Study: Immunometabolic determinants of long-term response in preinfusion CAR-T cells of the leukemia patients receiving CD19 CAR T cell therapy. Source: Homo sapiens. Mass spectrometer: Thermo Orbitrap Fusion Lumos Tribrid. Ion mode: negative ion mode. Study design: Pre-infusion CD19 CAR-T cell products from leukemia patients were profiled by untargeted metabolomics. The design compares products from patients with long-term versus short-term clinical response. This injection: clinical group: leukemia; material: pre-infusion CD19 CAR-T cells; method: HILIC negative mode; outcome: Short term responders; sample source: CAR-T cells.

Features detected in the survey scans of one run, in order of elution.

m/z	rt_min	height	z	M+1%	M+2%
376.836	8.88	3.9e4	-	-	-
88.004	8.89	2.6e5	-	-	-
312.942	8.89	2.5e5	-	-	-
124.122	8.89	2.4e5	-	-	-
201.684	8.89	1.9e5	-	-	-
100.004	8.89	1.5e5	-	-	-
318.877	8.89	1.4e5	-	-	-
630.819	8.89	9.0e4	-	-	-
112.012	8.89	8.9e4	-	-	-
444.820	8.89	8.0e4	-	-	-
131.035	8.89	7.7e4	-	-	-
202.109	8.89	7.6e4	-	-	-
202.115	8.89	6.9e4	-	-	-
346.843	8.89	6.0e4	-	-	-
274.872	8.89	4.9e4	-	-	-
306.945	8.89	4.6e4	-	-	-
205.206	8.89	4.2e4	-	-	-
454.839	8.89	4.2e4	-	-	-
468.803	8.89	3.0e4	-	-	-
174.943	8.89	2.9e4	-	-	-
434.864	8.90	3.1e5	-	-	-
532.841	8.90	2.0e5	-	-	-
202.473	8.90	1.8e5	-	-	-
88.988	8.90	9.8e4	-	-	-
356.862	8.90	6.6e4	-	-	-
89.814	8.90	5.5e4	-	-	-
256.918	8.90	5.0e4	-	-	-
288.996	8.90	5.0e4	-	-	-
212.981	8.90	4.8e4	-	-	-
336.876	8.90	4.5e4	-	-	-
654.765	8.90	3.9e4	-	-	-
238.900	8.90	3.7e4	-	-	-
208.984	8.90	2.9e4	-	-	-
420.022	8.91	2.0e5	1	15	-
73.029	8.91	1.2e5	-	-	-
181.038	8.91	9.2e4	-	-	-
88.040	8.91	7.3e4	-	-	-
201.987	8.91	4.9e4	-	-	-
652.801	8.91	3.8e4	-	-	-
152.960	8.91	3.3e4	-	-	-
539.981	8.91	3.2e4	-	-	-
114.936	8.91	2.9e4	-	-	-
91.030	8.92	1.6e5	-	-	-
442.004	8.92	6.9e4	-	-	-
343.995	8.92	5.9e4	-	-	-
178.294	8.92	3.1e4	-	-	-
198.053	8.92	3.0e4	-	-	-
98.974	8.93	1.4e5	-	-	-
554.823	8.93	6.5e4	-	-	-
232.902	8.93	5.2e4	-	-	-
260.976	8.93	4.4e4	-	-	-
168.030	8.93	3.1e4	-	-	-
202.075	8.93	3.1e4	-	-	-
291.083	8.94	8.8e4	-	-	-
276.895	8.94	8.1e4	-	-	-
243.864	8.94	4.7e4	-	-	-
348.843	8.94	4.6e4	-	-	-
194.907	8.94	4.4e4	-	-	-
246.950	8.94	3.9e4	-	-	-
117.929	8.94	3.1e4	-	-	-
191.108	8.94	2.9e4	-	-	-
87.009	8.95	2.9e5	-	-	-
466.801	8.95	4.5e4	-	-	-
374.847	8.95	4.1e4	-	-	-
144.030	8.95	3.1e4	-	-	-
110.036	8.95	2.8e4	-	-	-
234.914	8.96	1.6e5	-	-	-
456.846	8.96	1.2e5	-	-	-
191.037	8.96	4.1e4	-	-	-
579.988	8.96	4.0e4	-	-	-
88.004	8.97	2.3e5	-	-	-
460.028	8.97	1.3e5	-	-	-
202.106	8.97	1.3e5	-	-	-
195.055	8.97	1.1e5	-	-	-
482.010	8.97	1.1e5	-	-	-
131.035	8.97	8.6e4	-	-	-
355.089	8.97	7.8e4	-	-	-
384.033	8.97	5.7e4	-	-	-
299.019	8.97	4.7e4	-	-	-
330.953	8.97	3.8e4	-	-	-
330.870	8.97	3.7e4	-	-	-
576.806	8.97	3.3e4	-	-	-
352.862	8.97	3.0e4	-	-	-
126.031	8.97	2.8e4	-	-	-
112.999	8.98	2.9e5	-	-	-
73.029	8.98	1.4e5	-	-	-
232.952	8.98	3.8e4	-	-	-
154.947	8.98	3.3e4	-	-	-
136.965	8.98	2.8e4	-	-	-
91.030	8.99	1.5e5	-	-	-
252.924	8.99	1.2e5	-	-	-
191.028	8.99	1.2e5	-	-	-
195.053	8.99	9.6e4	-	-	-
298.931	8.99	7.9e4	-	-	-
294.994	8.99	6.1e4	-	-	-
238.911	8.99	3.6e4	-	-	-
231.978	8.99	3.6e4	-	-	-
157.123	8.99	3.3e4	-	-	-
476.821	8.99	3.1e4	-	-	-
396.854	8.99	3.0e4	-	-	-
325.078	9.00	2.1e5	-	-	-
357.000	9.00	1.6e5	-	-	-
423.055	9.00	6.1e4	-	-	-
378.982	9.00	6.0e4	-	-	-
429.058	9.00	5.5e4	-	-	-
212.911	9.00	4.3e4	-	-	-
125.024	9.00	3.8e4	-	-	-
426.023	9.00	3.0e4	-	-	-
250.145	9.00	2.9e4	-	-	-
195.034	9.01	7.6e4	-	-	-
201.026	9.01	3.8e4	-	-	-
72.993	9.02	1.2e5	-	-	-
166.975	9.02	1.0e5	-	-	-
463.067	9.02	4.4e4	-	-	-
597.022	9.03	2.2e5	-	-	-
85.030	9.03	1.0e5	-	-	-
577.004	9.03	6.7e4	-	-	-
151.055	9.03	3.8e4	-	-	-
202.052	9.04	1.9e5	-	-	-
553.058	9.04	1.1e5	-	-	-
673.017	9.04	8.7e4	-	-	-
289.068	9.04	7.3e4	-	-	-
177.034	9.04	6.1e4	-	-	-
199.022	9.04	5.2e4	-	-	-
497.037	9.04	3.8e4	-	-	-
165.067	9.04	3.3e4	-	-	-
113.989	9.04	2.9e4	-	-	-
133.052	9.04	2.8e4	-	-	-
379.086	9.05	3.0e5	1	20	-
737.198	9.05	2.9e5	1	32	-
201.685	9.05	2.6e5	-	-	-
617.134	9.05	2.3e5	1	21	-
439.107	9.05	1.9e5	1	16	-
202.102	9.05	1.5e5	-	-	-
575.040	9.05	1.5e5	-	-	-
202.043	9.05	1.5e5	-	-	-
73.029	9.05	1.5e5	-	-	-
723.203	9.05	1.5e5	1	24	-
201.352	9.05	1.3e5	-	-	-
202.809	9.05	1.3e5	-	-	-
89.276	9.05	9.9e4	-	-	-
89.814	9.05	7.1e4	-	-	-
639.116	9.05	5.8e4	-	-	-
499.045	9.05	5.0e4	-	-	-
739.162	9.05	4.5e4	-	-	-
279.376	9.05	4.3e4	-	-	-
694.998	9.05	4.0e4	-	-	-
143.046	9.05	3.2e4	-	-	-
115.004	9.06	1.4e5	-	-	-
202.472	9.06	1.3e5	-	-	-
201.071	9.06	1.3e5	-	-	-
89.278	9.06	8.6e4	-	-	-
212.971	9.06	6.0e4	-	-	-
461.078	9.06	5.1e4	-	-	-
457.029	9.06	5.0e4	-	-	-
123.020	9.06	4.9e4	-	-	-
213.151	9.06	4.8e4	-	-	-
133.002	9.06	3.5e4	-	-	-
598.025	9.06	3.4e4	-	-	-
202.099	9.07	3.1e5	-	-	-
197.049	9.07	2.6e5	-	-	-
129.019	9.07	2.4e5	-	-	-
112.015	9.07	1.7e5	-	-	-
289.033	9.07	1.0e5	-	-	-
176.028	9.07	5.1e4	-	-	-
399.060	9.07	4.4e4	-	-	-
520.105	9.07	4.1e4	-	-	-
722.207	9.07	3.9e4	-	-	-
498.123	9.07	3.8e4	-	-	-
88.048	9.07	3.5e4	-	-	-
125.024	9.07	2.8e4	-	-	-
193.024	9.08	2.4e5	1	13	-
88.004	9.08	2.3e5	-	-	-
173.009	9.08	1.9e5	-	-	-
202.476	9.08	1.8e5	-	-	-
310.958	9.08	9.5e4	-	-	-
252.952	9.08	9.3e4	-	-	-
201.680	9.08	8.9e4	-	-	-
214.943	9.08	5.3e4	-	-	-
136.964	9.08	3.9e4	-	-	-
351.027	9.08	2.8e4	-	-	-
173.104	9.09	2.4e5	-	-	-
95.025	9.09	1.4e5	-	-	-
94.981	9.09	1.4e5	-	-	-
191.012	9.09	1.2e5	-	-	-
131.083	9.09	6.2e4	-	-	-
312.919	9.09	5.7e4	-	-	-
111.020	9.10	3.1e5	-	-	-
87.009	9.10	2.6e5	-	-	-
232.952	9.10	1.1e5	-	-	-
179.038	9.10	1.1e5	-	-	-
178.292	9.10	1.1e5	-	-	-
252.942	9.10	4.2e4	-	-	-
271.081	9.10	3.7e4	-	-	-
117.929	9.10	3.3e4	-	-	-
121.030	9.11	2.3e5	-	-	-
116.025	9.11	2.1e5	-	-	-
143.071	9.11	1.2e5	-	-	-
325.035	9.11	6.6e4	-	-	-
316.968	9.11	3.9e4	-	-	-
167.036	9.11	3.1e4	-	-	-
196.977	9.11	2.8e4	-	-	-
237.989	9.12	1.7e5	-	-	-
195.037	9.12	8.4e4	-	-	-
222.015	9.12	4.6e4	-	-	-
414.846	9.12	2.9e4	-	-	-
115.040	9.13	2.1e5	-	-	-
195.056	9.13	1.0e5	-	-	-
290.968	9.13	8.0e4	-	-	-
196.951	9.13	4.8e4	-	-	-
379.930	9.13	4.6e4	-	-	-
114.020	9.14	1.3e5	-	-	-
145.098	9.14	9.3e4	-	-	-
98.974	9.14	6.7e4	-	-	-
194.937	9.14	5.7e4	-	-	-
195.059	9.14	4.4e4	-	-	-
726.035	9.14	3.8e4	-	-	-
296.895	9.14	3.7e4	-	-	-
302.534	9.14	2.8e4	-	-	-
133.014	9.15	2.7e5	-	-	-
88.004	9.15	2.4e5	-	-	-
184.986	9.15	1.6e5	-	-	-
628.057	9.15	9.5e4	-	-	-
131.035	9.15	7.4e4	-	-	-
278.950	9.15	4.9e4	-	-	-
532.841	9.15	4.9e4	-	-	-
218.031	9.15	3.7e4	-	-	-
334.880	9.16	1.6e5	-	-	-
434.864	9.16	1.2e5	-	-	-
357.948	9.16	5.4e4	-	-	-
467.035	9.16	4.8e4	-	-	-
244.142	9.16	4.2e4	-	-	-
89.814	9.16	3.9e4	-	-	-
296.869	9.16	3.8e4	-	-	-
356.862	9.16	3.0e4	-	-	-
565.012	9.17	3.5e4	-	-	-
236.903	9.18	2.5e5	-	-	-
119.017	9.18	2.4e5	-	-	-
229.012	9.19	2.9e4	-	-	-
613.141	9.19	1.4e5	1	24	-
314.880	9.19	1.1e5	-	-	-
322.045	9.19	6.6e4	-	-	-
201.681	9.19	5.5e4	-	-	-
319.044	9.19	3.2e4	-	-	-
80.963	9.19	3.0e4	-	-	-
240.051	9.20	8.3e4	-	-	-
96.976	9.20	8.0e4	-	-	-
117.019	9.21	3.1e5	-	-	-
426.023	9.21	1.4e5	-	-	-
280.036	9.21	1.0e5	-	-	-
456.846	9.21	1.0e5	-	-	-
337.082	9.21	8.6e4	-	-	-
276.895	9.21	7.6e4	-	-	-
346.843	9.21	5.1e4	-	-	-
409.076	9.21	4.7e4	-	-	-
255.913	9.21	4.6e4	-	-	-
113.021	9.22	3.1e5	-	-	-
198.984	9.22	2.3e5	-	-	-
112.937	9.22	1.6e5	-	-	-
242.080	9.22	1.5e5	-	-	-
234.914	9.22	1.5e5	-	-	-
191.010	9.22	1.2e5	-	-	-
252.924	9.22	1.2e5	-	-	-
259.971	9.22	1.2e5	-	-	-
195.034	9.22	1.1e5	-	-	-
318.877	9.22	9.4e4	-	-	-
201.683	9.22	8.5e4	-	-	-
202.473	9.22	6.3e4	-	-	-
175.946	9.22	5.9e4	-	-	-
299.958	9.22	5.7e4	-	-	-
204.014	9.22	5.2e4	-	-	-
466.801	9.22	4.1e4	-	-	-
217.989	9.22	4.0e4	-	-	-
243.864	9.22	3.9e4	-	-	-
116.929	9.23	2.0e5	-	-	-
202.058	9.23	1.6e5	-	-	-
94.981	9.23	1.5e5	-	-	-
196.977	9.23	7.8e4	-	-	-
201.352	9.23	4.4e4	-	-	-
87.009	9.24	2.5e5	-	-	-
355.088	9.25	6.4e4	-	-	-
176.943	9.25	4.8e4	-	-	-
85.004	9.26	3.0e5	-	-	-
275.088	9.26	1.3e5	-	-	-
98.956	9.26	1.1e5	-	-	-
373.099	9.26	3.0e4	-	-	-
115.040	9.27	1.8e5	-	-	-
202.052	9.27	5.8e4	-	-	-
497.972	9.27	3.0e4	-	-	-
121.044	9.27	1.6e5	-	-	-
168.043	9.27	1.4e5	-	-	-
202.037	9.27	4.5e4	-	-	-
98.025	9.29	1.2e5	-	-	-
587.030	9.29	6.1e4	-	-	-
76.970	9.29	3.1e4	-	-	-
216.919	9.30	3.0e5	-	-	-
455.072	9.30	1.5e5	1	21	-
216.909	9.30	1.4e5	-	-	-
79.957	9.30	1.4e5	-	-	-
254.904	9.30	1.2e5	-	-	-
97.959	9.30	9.6e4	-	-	-
196.924	9.30	7.7e4	-	-	-
336.878	9.30	7.5e4	-	-	-
265.919	9.30	7.3e4	-	-	-
252.942	9.30	7.2e4	-	-	-
314.896	9.30	6.1e4	-	-	-
178.293	9.30	3.9e4	-	-	-
196.933	9.30	3.8e4	-	-	-
272.914	9.30	2.9e4	-	-	-
288.987	9.30	2.8e4	-	-	-
238.901	9.31	8.5e4	-	-	-
294.993	9.31	7.9e4	-	-	-
200.945	9.31	4.1e4	-	-	-
293.012	9.31	3.6e4	-	-	-
358.859	9.31	3.4e4	-	-	-
293.997	9.31	3.0e4	-	-	-
178.963	9.32	4.4e4	-	-	-
354.061	9.33	9.9e4	-	-	-
299.019	9.33	7.0e4	-	-	-
261.073	9.33	3.0e4	-	-	-
402.995	9.34	7.5e4	-	-	-
91.030	9.34	1.4e5	-	-	-
131.035	9.34	8.5e4	-	-	-
588.075	9.34	4.5e4	-	-	-
124.122	9.36	2.2e5	-	-	-
455.081	9.38	6.9e4	-	-	-
202.055	9.38	6.4e4	-	-	-
121.030	9.39	2.2e5	-	-	-
338.066	9.39	8.3e4	-	-	-
116.025	9.40	1.9e5	-	-	-
98.974	9.40	5.0e4	-	-	-
289.115	9.40	4.2e4	-	-	-
119.017	9.41	2.2e5	-	-	-
91.030	9.41	1.4e5	-	-	-
314.880	9.42	4.8e4	-	-	-
265.929	9.43	8.8e4	-	-	-
234.914	9.45	1.5e5	-	-	-
233.924	9.45	4.7e4	-	-	-
156.998	9.45	4.0e4	-	-	-
111.020	9.46	3.0e5	-	-	-
116.025	9.46	1.7e5	-	-	-
252.924	9.46	1.2e5	-	-	-
246.950	9.46	5.5e4	-	-	-
308.887	9.46	4.1e4	-	-	-
554.823	9.46	3.6e4	-	-	-
274.905	9.46	3.5e4	-	-	-
124.040	9.47	1.3e5	-	-	-
96.973	9.47	1.1e5	-	-	-
96.973	9.47	1.0e5	-	-	-
298.931	9.47	9.2e4	-	-	-
358.869	9.47	4.0e4	-	-	-
212.910	9.49	5.2e4	-	-	-
88.004	9.50	2.3e5	-	-	-
191.012	9.50	7.9e4	-	-	-
96.976	9.50	6.5e4	-	-	-
258.950	9.50	3.0e4	-	-	-
124.122	9.51	2.1e5	-	-	-
179.038	9.51	9.5e4	-	-	-
256.896	9.51	4.0e4	-	-	-
202.042	9.52	4.2e4	-	-	-
112.999	9.53	3.1e5	1	5	-
91.030	9.53	1.5e5	-	-	-
318.512	9.53	8.7e4	2	27	-
292.891	9.53	6.9e4	-	-	-
202.048	9.53	4.6e4	-	-	-
310.902	9.53	4.4e4	-	-	-
286.945	9.53	3.8e4	-	-	-
314.928	9.53	3.4e4	-	-	-
232.925	9.54	2.8e5	-	-	-
121.044	9.54	1.5e5	-	-	-
256.961	9.54	7.4e4	-	-	-
260.976	9.54	6.3e4	-	-	-
238.910	9.54	5.5e4	-	-	-
263.940	9.54	4.2e4	-	-	-
292.946	9.54	3.8e4	-	-	-
280.921	9.54	2.8e4	-	-	-
116.025	9.55	1.9e5	-	-	-
338.899	9.55	3.9e4	-	-	-
376.855	9.55	3.0e4	-	-	-
133.014	9.56	1.6e5	-	-	-
95.025	9.56	1.5e5	-	-	-
129.019	9.57	1.7e5	-	-	-
371.083	9.59	9.7e4	-	-	-
330.870	9.59	5.4e4	-	-	-
113.021	9.59	2.3e5	-	-	-
202.057	9.59	9.4e4	-	-	-
334.873	9.59	6.2e4	1	22	-
124.122	9.60	2.1e5	-	-	-
368.825	9.60	4.2e4	-	-	-
276.941	9.60	2.9e4	-	-	-
114.028	9.61	2.9e5	-	-	-
121.030	9.61	2.2e5	-	-	-
579.027	9.61	4.2e4	-	-	-
129.056	9.62	1.7e5	-	-	-
234.921	9.62	4.0e4	-	-	-
96.976	9.63	5.8e4	-	-	-
392.073	9.63	3.0e4	-	-	-
117.019	9.66	2.1e5	-	-	-
115.040	9.66	2.0e5	-	-	-
111.020	9.67	3.0e5	-	-	-
